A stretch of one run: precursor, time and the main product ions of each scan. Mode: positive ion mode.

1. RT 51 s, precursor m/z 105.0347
strong (>30%): 105.0308
medium (5-30%): 105.0721

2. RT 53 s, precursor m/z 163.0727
strong (>30%): 163.0702
medium (5-30%): 105.0322 126.0973 146.9364

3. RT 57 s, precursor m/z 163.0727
strong (>30%): 163.0757
medium (5-30%): 105.0322

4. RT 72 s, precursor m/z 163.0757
strong (>30%): 163.0742
medium (5-30%): 105.0331

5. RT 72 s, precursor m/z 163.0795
strong (>30%): 105.0358 163.0773
medium (5-30%): 97.0297 154.9091

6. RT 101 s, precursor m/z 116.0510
strong (>30%): 116.0547
medium (5-30%): 75.0183 93.0320
weak (<5%): 94.9534

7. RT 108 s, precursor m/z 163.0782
strong (>30%): 163.0792
medium (5-30%): 105.0368
weak (<5%): 105.0100 106.0010

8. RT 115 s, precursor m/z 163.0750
strong (>30%): 163.0764
medium (5-30%): 105.0398

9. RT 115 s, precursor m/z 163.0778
strong (>30%): 105.0345 163.0759
medium (5-30%): 135.0485

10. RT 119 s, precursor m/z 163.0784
strong (>30%): 163.0780
medium (5-30%): 105.0331 144.0667 145.0575
weak (<5%): 122.8779 139.9852

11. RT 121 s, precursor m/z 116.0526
strong (>30%): 116.0524
medium (5-30%): 75.0262 93.0348
weak (<5%): 90.9997

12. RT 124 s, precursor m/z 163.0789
strong (>30%): 105.0346 163.0762
medium (5-30%): 106.0360

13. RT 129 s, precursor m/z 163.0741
strong (>30%): 105.0343 163.0766

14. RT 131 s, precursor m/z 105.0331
strong (>30%): 105.0323
medium (5-30%): 105.0164
weak (<5%): 105.1251

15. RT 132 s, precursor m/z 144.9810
strong (>30%): 121.9642 144.9795
medium (5-30%): 105.0373 106.1205 116.9837 122.0195 123.9663
weak (<5%): 103.9474

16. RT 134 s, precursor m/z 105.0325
strong (>30%): 105.0338
medium (5-30%): 104.7901 105.0093 105.0671
weak (<5%): 105.1983 105.2281

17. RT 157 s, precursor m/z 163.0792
strong (>30%): 163.0777
medium (5-30%): 105.0341
weak (<5%): 139.9765 144.9864 160.9934

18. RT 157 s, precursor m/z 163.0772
strong (>30%): 163.0771
medium (5-30%): 105.0334
weak (<5%): 139.9709

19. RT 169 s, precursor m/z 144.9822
strong (>30%): 121.9631 144.9802
medium (5-30%): 103.9532 104.0047 105.0195 108.8618 122.0191 131.9627 137.0173

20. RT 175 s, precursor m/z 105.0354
strong (>30%): 105.0376
medium (5-30%): 105.0767

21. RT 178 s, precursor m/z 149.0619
strong (>30%): 149.0596
medium (5-30%): 105.0344
weak (<5%): 105.0132 105.9633 141.0921

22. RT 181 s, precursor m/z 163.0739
strong (>30%): 105.0324 163.0715
medium (5-30%): 105.0099 106.0360 118.9458

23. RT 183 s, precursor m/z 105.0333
strong (>30%): 105.0323
medium (5-30%): 88.0763

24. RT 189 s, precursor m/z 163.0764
strong (>30%): 163.0735
medium (5-30%): 105.0367

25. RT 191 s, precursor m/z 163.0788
strong (>30%): 163.0816
medium (5-30%): 105.0378

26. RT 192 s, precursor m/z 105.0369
strong (>30%): 105.0340
medium (5-30%): 95.0468 100.1164

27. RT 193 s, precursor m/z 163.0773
strong (>30%): 163.0737
medium (5-30%): 105.0070 105.0336 106.0377

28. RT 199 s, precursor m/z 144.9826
strong (>30%): 144.9797
medium (5-30%): 84.9558 103.9586 105.0301 121.9536 121.9718 121.9960 122.0160 124.0125 131.9496
weak (<5%): 123.9598

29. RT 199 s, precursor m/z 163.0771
strong (>30%): 105.0340 163.0764
medium (5-30%): 104.9784

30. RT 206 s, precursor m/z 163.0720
strong (>30%): 163.0760
medium (5-30%): 105.0224 139.9664

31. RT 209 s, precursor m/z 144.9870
strong (>30%): 105.0265 106.0390 119.0040 121.9258 121.9477 121.9706 126.0576
medium (5-30%): 98.0954 135.8762

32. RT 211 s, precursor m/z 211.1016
strong (>30%): 149.0625
medium (5-30%): 105.0365 150.0691 211.1017
weak (<5%): 144.0041 186.0141

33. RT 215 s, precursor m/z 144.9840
strong (>30%): 144.9855
medium (5-30%): 84.9592 103.9592 105.0382 106.0386 121.9448 121.9657 121.9875 122.0067 123.9378 132.9631 133.9666

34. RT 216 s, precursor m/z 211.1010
strong (>30%): 149.0629
medium (5-30%): 105.0313 109.0982 149.0110 150.0643 171.0471 208.0713 211.0975
weak (<5%): 197.0092

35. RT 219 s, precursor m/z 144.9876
strong (>30%): 121.9705 144.9861
medium (5-30%): 90.0257 103.9674 103.9751 122.0223 123.9600 127.0793 133.9501
weak (<5%): 123.1393

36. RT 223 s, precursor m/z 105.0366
strong (>30%): 105.0368
medium (5-30%): 105.0113

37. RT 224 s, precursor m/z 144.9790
strong (>30%): 144.9816
medium (5-30%): 103.9593 121.9585

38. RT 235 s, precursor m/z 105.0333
strong (>30%): 105.0325
medium (5-30%): 105.0888
weak (<5%): 104.1467

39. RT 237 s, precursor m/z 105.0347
strong (>30%): 105.0333
medium (5-30%): 97.9589

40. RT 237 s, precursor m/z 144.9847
strong (>30%): 121.9666
medium (5-30%): 104.0035 105.0330 121.9429 122.0180 122.0507 131.9648

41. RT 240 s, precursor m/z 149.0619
strong (>30%): 105.0369 149.0591
weak (<5%): 105.0178

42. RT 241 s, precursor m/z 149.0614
strong (>30%): 149.0607
medium (5-30%): 95.0461 105.0336
weak (<5%): 121.9263 140.9084

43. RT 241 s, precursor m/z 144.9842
strong (>30%): 121.9674
medium (5-30%): 121.9156 122.0180 127.0831

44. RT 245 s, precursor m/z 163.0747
strong (>30%): 163.0721
medium (5-30%): 74.9861 105.0197 105.0345 106.0342 144.1037

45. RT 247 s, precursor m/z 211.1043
strong (>30%): 105.0367 149.0668
medium (5-30%): 106.0172 126.1058 150.0677 178.9294
weak (<5%): 137.1319 188.0168

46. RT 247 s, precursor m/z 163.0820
strong (>30%): 163.0848
medium (5-30%): 105.0361 106.0440

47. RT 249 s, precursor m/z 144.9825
strong (>30%): 121.9644 122.0182 144.9802
medium (5-30%): 103.9580 105.0370 123.9656

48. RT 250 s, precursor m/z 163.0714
strong (>30%): 163.0720
medium (5-30%): 105.0341

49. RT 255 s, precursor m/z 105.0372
strong (>30%): 105.0337
medium (5-30%): 104.0728
weak (<5%): 105.1426

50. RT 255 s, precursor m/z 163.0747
strong (>30%): 163.0782
medium (5-30%): 105.0363 122.9717
weak (<5%): 134.9467

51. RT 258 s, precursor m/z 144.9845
strong (>30%): 144.9870
medium (5-30%): 106.0358 121.9628 121.9898 122.0112 123.9685 127.0645

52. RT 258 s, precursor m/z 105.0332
strong (>30%): 105.0316
medium (5-30%): 105.0693

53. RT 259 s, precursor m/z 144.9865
strong (>30%): 121.9688 144.9864
medium (5-30%): 84.9613 103.9589 105.0326 112.0585 122.9803 131.9679

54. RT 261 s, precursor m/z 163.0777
strong (>30%): 163.0806
medium (5-30%): 105.0340 118.0470 143.0410
weak (<5%): 119.0526 144.9534

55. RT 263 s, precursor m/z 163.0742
strong (>30%): 163.0781
medium (5-30%): 105.0323
weak (<5%): 126.9569

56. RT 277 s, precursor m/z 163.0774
strong (>30%): 163.0753
medium (5-30%): 105.0342
weak (<5%): 126.3202 141.6034

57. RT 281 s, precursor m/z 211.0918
strong (>30%): 149.0601
medium (5-30%): 105.0313 106.0351 132.9883 148.0713 149.0103 150.0604 188.0190 206.9961 211.0947
weak (<5%): 104.9924

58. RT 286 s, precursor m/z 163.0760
strong (>30%): 163.0731
medium (5-30%): 105.0288 119.0406 127.0743

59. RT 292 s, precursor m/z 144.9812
strong (>30%): 103.9548 121.9593 144.9801
medium (5-30%): 106.0272 122.0155 123.9597 131.9677
weak (<5%): 104.0871

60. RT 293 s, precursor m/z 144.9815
strong (>30%): 121.9681 144.9843
medium (5-30%): 93.0193 121.9327 122.0179 131.9426

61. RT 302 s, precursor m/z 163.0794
strong (>30%): 163.0768
medium (5-30%): 98.0752 100.9917 105.0249 105.0359 139.9910

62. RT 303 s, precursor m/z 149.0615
strong (>30%): 149.0631
medium (5-30%): 105.0273 105.9592
weak (<5%): 123.9621

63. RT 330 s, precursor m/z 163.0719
strong (>30%): 163.0721
medium (5-30%): 105.0097 105.0302
weak (<5%): 105.1121

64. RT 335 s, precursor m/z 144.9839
strong (>30%): 121.9675 144.9851
medium (5-30%): 105.0251 131.9662
weak (<5%): 103.9491 103.9617 123.9730 132.9726

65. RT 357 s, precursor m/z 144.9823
strong (>30%): 121.9666 144.9851
medium (5-30%): 122.9573 122.9692 131.9652
weak (<5%): 121.9425 123.9707

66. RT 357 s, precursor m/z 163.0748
strong (>30%): 163.0760
medium (5-30%): 105.0357

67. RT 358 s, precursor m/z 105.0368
strong (>30%): 105.0383
medium (5-30%): 104.9800
weak (<5%): 105.1662

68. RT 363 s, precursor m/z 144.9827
strong (>30%): 121.9666
medium (5-30%): 103.9238 103.9517 122.0203 123.9648 131.9594

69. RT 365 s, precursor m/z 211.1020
strong (>30%): 149.0632
medium (5-30%): 96.0969 105.0357 149.0156 149.0323 211.1002

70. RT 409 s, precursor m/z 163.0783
strong (>30%): 163.0792
medium (5-30%): 91.0599 105.0330

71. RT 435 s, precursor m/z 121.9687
strong (>30%): 113.9609 121.9684

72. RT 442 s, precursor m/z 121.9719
strong (>30%): 121.9723
medium (5-30%): 115.6723

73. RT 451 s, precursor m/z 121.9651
strong (>30%): 100.9369

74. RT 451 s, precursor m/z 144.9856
strong (>30%): 121.9697 144.9857
medium (5-30%): 103.9552 131.9650
weak (<5%): 121.9365

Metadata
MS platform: maXis
Study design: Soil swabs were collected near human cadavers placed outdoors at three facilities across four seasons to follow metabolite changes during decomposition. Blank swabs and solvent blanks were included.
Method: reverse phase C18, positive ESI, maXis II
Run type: blank
Dataset: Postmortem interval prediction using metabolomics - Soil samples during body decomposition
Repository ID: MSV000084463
